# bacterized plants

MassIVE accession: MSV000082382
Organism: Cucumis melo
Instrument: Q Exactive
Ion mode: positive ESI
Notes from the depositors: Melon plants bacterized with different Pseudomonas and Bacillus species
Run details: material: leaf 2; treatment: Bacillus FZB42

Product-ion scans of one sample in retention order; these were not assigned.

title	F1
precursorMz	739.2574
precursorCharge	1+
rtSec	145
112.0743 4% / 155.9362 5% / 206.1068 6% / 208.8533 5% / 294.0876 10% /
307.8840 6% / 325.1045 100% / 431.4371 6% / 437.1429 23% / 447.5410 6% /
739.2519 34%

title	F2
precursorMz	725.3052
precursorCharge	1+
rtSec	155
152.0704 23% / 166.0864 19% / 172.0396 6% / 182.0811 30% / 194.0811 98% /
204.0657 100% / 212.0918 87% / 259.1094 4% / 301.1193 14% / 315.1345 4% /
319.1285 13% / 325.1174 6% / 333.1462 6% / 357.1454 7%

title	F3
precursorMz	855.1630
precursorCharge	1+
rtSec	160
351.0200 10% / 369.0281 69% / 381.0267 7% / 387.0394 100% / 393.0284 35% /
399.0381 25% / 411.0414 35% / 453.0511 6% / 587.6973 5% / 671.1054 9% /
689.1225 5% / 707.1326 5% / 809.1671 30% / 827.1651 6%

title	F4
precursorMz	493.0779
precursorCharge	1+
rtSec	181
85.0019 2% / 160.9972 4% / 175.1463 2% / 179.0078 14% / 196.9741 15% /
243.0842 10% / 255.0158 40% / 261.0938 8% / 272.9821 19% / 341.0608 3% /
417.0693 29% / 493.0765 100%

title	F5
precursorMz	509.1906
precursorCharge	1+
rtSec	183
98.9753 8% / 116.9858 3% / 143.0010 4% / 144.9809 3% / 158.9966 6% /
161.0121 3% / 170.9964 5% / 177.0071 4% / 201.0076 4% / 219.0176 14% /
237.0283 13% / 331.1425 35% / 349.1535 54% / 463.1849 100%

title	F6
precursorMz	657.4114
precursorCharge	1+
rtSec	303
93.0420 3% / 95.0855 4% / 97.0648 12% / 122.1060 3% / 163.1119 5% /
433.3367 4% / 487.9263 3% / 516.3758 7% / 636.6102 4% / 639.4002 12% /
657.4146 100%

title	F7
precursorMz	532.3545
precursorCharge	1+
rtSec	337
119.0857 19% / 120.0888 8% / 133.0647 2% / 263.0469 20% / 319.1095 48% /
375.1725 100% / 431.2350 46% / 487.2979 28% / 532.3553 23%

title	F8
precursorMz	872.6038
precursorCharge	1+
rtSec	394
109.0286 3% / 127.0391 3% / 137.0598 29% / 203.1438 7% / 213.1275 3% /
221.1552 2% / 249.1487 27% / 267.1592 100% / 393.1903 8% / 533.2531 10% /
534.2592 15% / 592.2582 3% / 593.2769 19% / 594.2803 21%

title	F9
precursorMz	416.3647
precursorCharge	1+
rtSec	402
95.0854 2% / 122.0726 3% / 123.0804 4% / 150.0676 24% / 151.0754 100% /
152.0833 11% / 164.0831 4% / 177.0911 5% / 191.1066 27% / 205.1221 2% /
416.3648 75%

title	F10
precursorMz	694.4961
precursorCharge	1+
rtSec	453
327.0767 14% / 383.1412 31% / 439.2038 54% / 495.2660 100% / 551.3284 45% /
607.3925 48% / 663.4539 33%
